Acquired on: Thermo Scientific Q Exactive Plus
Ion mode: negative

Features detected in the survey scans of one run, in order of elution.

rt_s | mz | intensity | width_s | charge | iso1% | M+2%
946 | 169.026 | 4.7e5 | 9 | - | - | -
947 | 100.934 | 5.6e5 | 4 | - | - | -
947 | 90.010 | 1.7e5 | 2 | - | - | -
947 | 131.036 | 1.6e5 | 2 | - | - | -
947 | 145.052 | 1.6e5 | 2 | - | - | -
947 | 83.025 | 1.2e5 | 2 | - | - | -
947 | 116.025 | 1.0e5 | 2 | - | - | -
949 | 473.234 | 1.1e5 | 5 | 1 | 28 | 6
950 | 124.002 | 3.2e5 | 4 | - | - | -
950 | 99.926 | 8.9e4 | 5 | - | - | -
951 | 106.041 | 9.2e5 | 2 | - | - | -
951 | 639.532 | 1.6e5 | 7 | 1 | 36 | 8
951 | 600.521 | 8.9e4 | 6 | 1 | 35 | 10
952 | 196.037 | 2.8e5 | 5 | 1 | 8 | 1
952 | 511.310 | 9.2e4 | 12 | 1 | 32 | 5
953 | 144.923 | 9.4e5 | 6 | - | - | -
953 | 183.934 | 4.9e5 | 4 | 1 | 2 | 3
953 | 116.921 | 2.2e5 | 2 | - | - | -
953 | 84.991 | 1.5e5 | 8 | - | - | -
953 | 251.948 | 1.0e5 | 3 | - | - | -
954 | 106.041 | 8.3e5 | 1 | 1 | 5 | -
954 | 124.002 | 3.7e5 | 6 | - | - | -
954 | 191.008 | 1.7e5 | 25 | - | - | -
954 | 117.019 | 1.0e5 | 12 | 1 | 5 | 7
957 | 84.991 | 1.3e5 | 8 | - | - | -
957 | 371.317 | 1.0e5 | 4 | 1 | 28 | 3
959 | 106.041 | 6.9e5 | 1 | - | - | -
960 | 115.921 | 1.0e6 | 4 | - | - | -
961 | 106.041 | 1.0e6 | 2 | 1 | 5 | -
961 | 131.036 | 8.5e4 | 2 | - | - | -
961 | 327.291 | 3.7e5 | 3 | 1 | 19 | 2
962 | 124.002 | 3.0e5 | 4 | - | - | -
963 | 90.010 | 2.1e5 | 1 | - | - | -
963 | 145.052 | 1.3e5 | 2 | - | - | -
963 | 116.025 | 1.2e5 | 2 | - | - | -
964 | 353.306 | 2.3e5 | 3 | 1 | 21 | -
965 | 525.326 | 4.0e5 | 4 | 1 | 33 | 4
965 | 116.928 | 2.4e5 | 8 | - | - | -
965 | 99.926 | 2.2e5 | 8 | 1 | 7 | -
965 | 371.317 | 1.0e5 | 4 | 1 | 26 | 3
965 | 98.939 | 9.0e4 | 7 | - | - | -
965 | 465.304 | 7.6e5 | 4 | 1 | 30 | 4
965 | 131.036 | 1.6e5 | 1 | - | - | -
965 | 107.036 | 1.5e5 | 3 | - | - | -
965 | 339.200 | 1.5e5 | 4 | 1 | 22 | 5
965 | 265.148 | 1.2e5 | 4 | 1 | 14 | 6
965 | 321.211 | 8.6e4 | 4 | 1 | 20 | 7
966 | 116.921 | 3.5e5 | 7 | 1 | 6 | -
966 | 231.932 | 1.9e5 | 5 | - | - | -
966 | 90.010 | 1.8e5 | 1 | - | - | -
966 | 145.924 | 1.7e5 | 7 | 1 | 10 | -
966 | 573.453 | 1.4e5 | 5 | 1 | 39 | -
966 | 107.044 | 8.0e4 | 7 | - | - | -
966 | 591.390 | 3.0e5 | 3 | 1 | 40 | 8
966 | 383.190 | 2.6e5 | 4 | 1 | 21 | -
966 | 101.934 | 2.2e5 | 7 | 1 | 6 | -
966 | 113.926 | 1.5e5 | 6 | - | - | -
968 | 169.026 | 5.0e5 | 10 | - | - | -
968 | 183.934 | 3.3e5 | 5 | 1 | 3 | -
969 | 124.002 | 2.7e5 | 3 | - | - | -
972 | 379.322 | 1.2e5 | 4 | 1 | 25 | 4
972 | 90.010 | 2.1e5 | 2 | - | - | -
972 | 145.052 | 1.6e5 | 2 | - | - | -
972 | 116.025 | 1.1e5 | 2 | - | - | -
972 | 130.041 | 1.0e5 | 2 | - | - | -
972 | 107.036 | 1.0e5 | 2 | - | - | -
976 | 106.041 | 5.5e5 | 3 | - | - | -
976 | 144.924 | 5.8e5 | 4 | - | - | -
978 | 145.052 | 8.6e4 | 2 | - | - | -
979 | 90.010 | 1.1e5 | 2 | - | - | -
980 | 144.924 | 6.6e5 | 5 | - | - | -
980 | 169.026 | 5.4e5 | 9 | - | - | -
980 | 84.991 | 1.4e5 | 6 | - | - | -
980 | 99.926 | 9.0e4 | 3 | - | - | -
981 | 485.283 | 4.2e5 | 15 | 1 | 33 | 6
981 | 90.010 | 2.1e5 | 2 | - | - | -
981 | 131.036 | 1.9e5 | 2 | - | - | -
981 | 145.052 | 1.9e5 | 2 | 1 | 8 | -
981 | 130.041 | 1.1e5 | 2 | 1 | 7 | -
981 | 107.036 | 1.1e5 | 2 | - | - | -
983 | 169.026 | 4.9e5 | 9 | - | - | -
983 | 196.037 | 1.6e5 | 8 | 1 | 10 | -
983 | 99.926 | 1.0e5 | 3 | 1 | 5 | -
985 | 144.923 | 6.4e5 | 5 | - | - | -
985 | 145.052 | 1.6e5 | 2 | - | - | -
985 | 84.991 | 1.4e5 | 6 | - | - | -
985 | 131.036 | 1.4e5 | 2 | 1 | 6 | -
985 | 90.010 | 1.4e5 | 2 | - | - | -
987 | 116.921 | 1.4e5 | 8 | - | - | -
988 | 90.010 | 2.1e5 | 3 | - | - | -
988 | 131.036 | 1.5e5 | 2 | - | - | -
988 | 145.052 | 1.5e5 | 2 | - | - | -
988 | 116.025 | 1.2e5 | 2 | - | - | -
989 | 101.934 | 8.6e4 | 17 | - | - | -
989 | 142.968 | 8.5e4 | 30 | - | - | -
992 | 144.924 | 6.8e5 | 10 | - | - | -
992 | 90.010 | 1.3e5 | 2 | - | - | -
992 | 131.036 | 1.2e5 | 2 | - | - | -
992 | 83.025 | 1.1e5 | 2 | - | - | -
992 | 107.044 | 9.9e4 | 2 | - | - | -
992 | 107.036 | 8.8e4 | 2 | - | - | -
993 | 169.026 | 4.4e5 | 6 | - | - | -
994 | 106.041 | 9.2e5 | 2 | 1 | 5 | -
994 | 89.024 | 8.2e4 | 10 | - | - | -
995 | 101.934 | 9.3e4 | 4 | - | - | -
997 | 443.248 | 2.4e5 | 5 | 1 | 27 | 9
997 | 489.253 | 1.4e5 | 5 | 1 | 34 | 11
997 | 528.264 | 1.3e5 | 5 | 1 | 35 | 12
997 | 369.301 | 1.2e5 | 3 | 1 | 21 | -
998 | 116.921 | 1.5e5 | 5 | - | - | -
998 | 145.052 | 9.8e4 | 2 | - | - | -
998 | 131.036 | 8.0e4 | 2 | - | - | -
1003 | 144.924 | 7.3e5 | 8 | - | - | -
1003 | 101.934 | 9.2e4 | 8 | - | - | -
1005 | 90.010 | 2.0e5 | 2 | - | - | -
1005 | 131.036 | 1.5e5 | 2 | - | - | -
1005 | 145.052 | 1.5e5 | 2 | 1 | 8 | -
1005 | 107.044 | 1.1e5 | 4 | - | - | -
1005 | 116.025 | 9.3e4 | 2 | - | - | -
1005 | 130.041 | 9.2e4 | 2 | - | - | -
1007 | 116.921 | 1.6e5 | 5 | - | - | -
1007 | 101.934 | 1.0e5 | 3 | - | - | -
1008 | 144.924 | 8.1e5 | 4 | - | - | -
1011 | 144.924 | 8.1e5 | 5 | - | - | -
1011 | 90.010 | 1.3e5 | 3 | 1 | 4 | -
1011 | 145.052 | 1.0e5 | 3 | 1 | 8 | -
1011 | 131.036 | 1.0e5 | 3 | - | - | -
1011 | 116.025 | 8.0e4 | 3 | 1 | 6 | -
1014 | 196.037 | 2.1e5 | 7 | 1 | 7 | -
1015 | 89.024 | 8.5e4 | 13 | - | - | -
1017 | 169.026 | 6.2e5 | 19 | - | - | -
1017 | 116.921 | 2.1e5 | 7 | - | - | -
1017 | 251.948 | 1.3e5 | 9 | - | - | -
1017 | 101.934 | 1.2e5 | 10 | - | - | -
1017 | 139.945 | 1.1e5 | 22 | - | - | -
1017 | 84.991 | 4.0e5 | 14 | - | - | -
1018 | 142.968 | 1.3e5 | 71 | - | - | -
1019 | 116.921 | 2.0e5 | 3 | - | - | -
1019 | 89.024 | 8.8e4 | 9 | - | - | -
1020 | 99.926 | 1.4e5 | 4 | 1 | 5 | -
1021 | 90.010 | 1.4e5 | 2 | - | - | -
1021 | 131.036 | 1.3e5 | 2 | - | - | -
1021 | 139.945 | 1.0e5 | 4 | - | - | -
1022 | 116.921 | 1.8e5 | 3 | - | - | -
1023 | 101.934 | 1.2e5 | 8 | - | - | -
1023 | 399.348 | 1.1e5 | 7 | 1 | 29 | 5
1024 | 116.921 | 2.0e5 | 3 | - | - | -
1027 | 355.322 | 9.3e5 | 4 | 1 | 23 | 3
1027 | 381.338 | 9.1e5 | 5 | 1 | 25 | 3
1027 | 466.354 | 1.5e5 | 5 | 1 | 29 | 6
1027 | 440.338 | 1.4e5 | 5 | 1 | 30 | 4
1028 | 84.991 | 3.9e5 | 4 | - | - | -
1028 | 90.010 | 1.2e5 | 3 | - | - | -
1028 | 131.036 | 1.1e5 | 1 | - | - | -
1028 | 145.052 | 9.2e4 | 2 | 1 | 7 | -
1031 | 106.041 | 6.8e5 | 2 | - | - | -
1032 | 89.024 | 9.3e4 | 11 | - | - | -
1032 | 169.026 | 4.0e5 | 15 | - | - | -
1033 | 106.041 | 6.0e5 | 2 | - | - | -
1034 | 84.991 | 4.6e5 | 3 | - | - | -
1034 | 116.921 | 2.4e5 | 15 | - | - | -
1035 | 90.010 | 8.7e4 | 3 | - | - | -
1036 | 145.984 | 1.0e5 | 10 | - | - | -
1036 | 84.991 | 5.1e5 | 5 | - | - | -
1037 | 113.926 | 1.0e5 | 58 | - | - | -
1037 | 441.359 | 2.1e5 | 5 | 1 | 29 | 5
1037 | 90.010 | 1.3e5 | 2 | - | - | -
1037 | 131.036 | 1.1e5 | 2 | - | - | -
1037 | 145.052 | 1.1e5 | 2 | - | - | -
1039 | 99.926 | 1.9e5 | 20 | 1 | 6 | -
1039 | 621.437 | 1.1e5 | 5 | 1 | 43 | 9
1039 | 101.934 | 1.6e5 | 14 | - | - | -
1040 | 169.026 | 3.2e5 | 8 | - | - | -
1040 | 116.921 | 2.7e5 | 8 | - | - | -
1040 | 113.926 | 1.1e5 | 4 | - | - | -
1042 | 84.009 | 9.9e5 | 2 | - | - | -
1042 | 84.991 | 5.6e5 | 3 | - | - | -
1042 | 90.010 | 1.9e5 | 2 | - | - | -
1042 | 131.036 | 1.6e5 | 2 | - | - | -
1042 | 145.052 | 1.0e5 | 4 | 1 | 10 | -
1042 | 116.025 | 9.3e4 | 2 | - | - | -
1043 | 151.997 | 2.0e5 | 26 | - | - | -
1045 | 131.036 | 9.6e4 | 3 | - | - | -
1045 | 84.991 | 8.1e5 | 7 | - | - | -
1045 | 151.997 | 2.3e5 | 3 | - | - | -
1045 | 80.012 | 1.4e5 | 4 | - | - | -
1045 | 101.981 | 1.3e5 | 5 | - | - | -
1048 | 191.008 | 9.1e5 | 33 | 1 | 6 | 1
1048 | 151.997 | 2.2e5 | 3 | - | - | -
1048 | 80.012 | 1.4e5 | 4 | - | - | -
1048 | 100.986 | 8.9e4 | 15 | - | - | -
1050 | 90.010 | 8.3e4 | 4 | - | - | -
1051 | 653.548 | 3.4e5 | 6 | 1 | 44 | 10
1051 | 441.359 | 1.6e5 | 5 | 1 | 26 | 4
1052 | 106.041 | 3.7e5 | 2 | - | - | -
1053 | 84.009 | 7.6e5 | 1 | - | - | -
1054 | 84.991 | 8.7e5 | 7 | - | - | -
1054 | 151.997 | 2.8e5 | 10 | - | - | -
1054 | 101.934 | 1.7e5 | 4 | - | - | -
1054 | 101.981 | 1.5e5 | 10 | - | - | -
